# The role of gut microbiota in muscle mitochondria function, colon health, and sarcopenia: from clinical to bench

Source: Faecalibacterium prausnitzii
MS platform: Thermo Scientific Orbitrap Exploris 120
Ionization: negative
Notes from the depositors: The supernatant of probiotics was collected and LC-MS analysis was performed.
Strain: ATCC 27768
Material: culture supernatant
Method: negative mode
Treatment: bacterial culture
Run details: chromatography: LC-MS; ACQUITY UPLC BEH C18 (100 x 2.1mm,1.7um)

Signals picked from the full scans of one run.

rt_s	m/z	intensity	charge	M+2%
127	526.4	3.8e5	-	-
127	628.3	2.8e5	-	-
127	383.2	2.4e5	-	-
127	745.3	2.3e5	-	-
127	625.3	1.6e5	1	-
127	273.1	1.7e6	1	-
127	480.2	1.4e6	1	-
127	531.3	8.8e5	-	-
127	312.0	8.4e5	-	-
127	427.2	8.2e5	-	-
127	298.2	8.2e5	-	-
127	526.2	8.0e5	1	-
127	518.2	7.6e5	-	-
127	492.2	6.7e5	-	-
127	288.1	5.3e5	-	-
127	500.2	3.8e5	-	-
127	498.3	3.5e5	-	-
127	713.4	2.6e5	-	-
128	452.2	1.8e6	-	-
128	410.1	1.3e6	-	-
128	443.3	1.0e6	-	-
128	412.1	4.0e5	-	-
128	348.2	3.8e5	1	-
128	154.0	3.8e5	-	-
128	666.3	3.4e5	1	-
128	747.3	3.3e5	-	-
128	315.1	3.3e5	-	-
128	486.2	2.8e5	-	-
128	467.2	2.6e5	-	-
128	403.2	2.6e5	-	-
128	437.2	2.4e5	-	-
128	749.4	2.0e5	-	-
128	673.4	1.9e5	-	-
129	261.1	1.5e6	1	-
129	334.2	1.0e6	1	-
129	496.3	9.3e5	1	-
129	336.2	7.6e5	-	-
129	231.1	5.6e5	-	-
129	594.4	3.6e5	-	-
129	351.1	2.8e5	-	-
129	338.2	2.6e5	-	-
129	380.2	2.6e5	-	-
129	587.3	2.5e5	-	-
129	758.4	2.4e5	-	-
129	656.3	2.3e5	-	-
129	565.2	2.3e5	-	-
129	675.4	2.1e5	-	-
129	609.3	2.1e5	-	-
129	279.1	1.7e5	-	-
129	719.4	1.5e5	-	-
129	561.2	1.2e5	-	-
129	401.1	1.2e5	-	-
129	134.1	1.1e5	-	-
129	158.1	2.4e6	-	-
129	306.2	2.3e6	1	-
129	267.1	1.6e6	1	20
129	249.1	8.5e5	-	-
129	413.2	7.8e5	-	-
129	600.3	3.9e5	-	-
129	381.1	3.1e5	1	-
129	588.3	2.7e5	-	-
129	204.1	2.4e5	-	-
129	724.4	1.7e5	-	-
129	624.3	1.1e5	-	-
130	314.2	2.6e6	1	-
130	350.1	4.1e5	-	-
130	333.1	3.1e5	-	-
130	70.5	2.1e5	-	-
131	311.1	1.3e6	-	-
131	320.2	1.2e6	-	-
131	272.2	6.7e5	-	-
131	119.0	5.5e5	-	-
131	362.2	3.5e5	-	-
131	539.3	3.2e5	-	-
131	222.0	1.4e6	-	-
131	390.1	5.2e5	-	-
131	459.2	4.6e5	-	-
131	721.3	2.7e5	-	-
132	341.2	1.5e6	-	-
132	779.4	1.3e6	1	-
132	227.1	1.2e6	-	-
132	541.2	1.1e6	1	-
132	363.1	7.4e5	-	-
132	573.2	6.8e5	-	-
132	312.1	4.8e5	-	-
132	245.1	4.7e5	-	-
132	370.2	3.5e5	-	-
132	621.3	3.3e5	-	-
132	655.3	3.3e5	-	-
132	685.4	2.8e5	-	-
132	693.3	2.5e5	-	-
132	650.4	1.7e5	-	-
133	438.2	2.5e6	-	-
133	454.1	2.4e6	-	-
133	411.2	1.7e6	-	-
133	606.3	1.1e6	1	-
133	385.2	5.3e5	-	-
133	252.1	5.1e5	-	-
133	765.4	3.9e5	-	-
133	388.2	3.7e5	-	-
